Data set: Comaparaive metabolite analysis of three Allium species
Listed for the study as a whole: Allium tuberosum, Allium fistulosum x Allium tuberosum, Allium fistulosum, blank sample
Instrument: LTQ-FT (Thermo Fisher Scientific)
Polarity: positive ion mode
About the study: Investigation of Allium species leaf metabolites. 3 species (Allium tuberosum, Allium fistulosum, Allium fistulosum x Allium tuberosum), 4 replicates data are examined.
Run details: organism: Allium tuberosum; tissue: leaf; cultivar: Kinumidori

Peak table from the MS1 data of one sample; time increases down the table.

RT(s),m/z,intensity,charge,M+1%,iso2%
1947,235.181,3.0e5,-,-,-
1950,235.180,3.2e5,-,-,-
1961,235.180,3.4e5,-,-,-
1963,241.074,2.8e5,-,-,-
1969,315.093,2.8e5,-,-,-
1969,1028.344,2.6e5,-,-,-
1971,235.181,3.6e5,1,16,-
1976,1027.842,4.6e5,-,-,-
1976,1027.592,4.3e5,2,87,-
1978,1027.341,1.9e5,-,-,-
1982,241.075,2.3e5,-,-,-
1982,211.028,1.3e5,-,-,-
1984,1028.595,1.2e5,-,-,-
1986,315.093,2.8e5,-,-,-
1988,609.291,1.2e5,-,-,-
1991,241.074,3.1e5,-,-,-
2005,235.181,3.4e5,1,16,-
2011,235.180,3.5e5,-,-,-
2021,848.048,1.4e5,-,-,-
2021,848.248,1.4e5,-,-,-
2023,235.181,3.7e5,-,-,-
2023,1046.580,2.3e5,1,14,-
2023,1046.329,2.0e5,2,86,-
2023,848.449,1.3e5,-,-,-
2030,235.181,3.4e5,-,-,-
2030,241.074,3.2e5,-,-,-
2033,325.042,1.9e5,-,-,-
2035,559.216,2.0e5,1,23,16
2039,241.074,3.0e5,-,-,-
2047,241.075,2.6e5,1,8,-
2060,235.181,3.3e5,1,13,-
2066,235.181,3.1e5,-,-,-
2068,241.075,3.1e5,-,-,-
2068,316.285,2.4e5,1,24,-
2074,224.012,1.2e5,-,-,-
2075,235.181,4.4e5,1,14,-
2075,241.074,4.0e5,-,-,-
2075,609.272,1.9e5,-,-,-
2077,1004.570,5.3e5,1,14,-
2077,1005.072,3.2e5,-,-,-
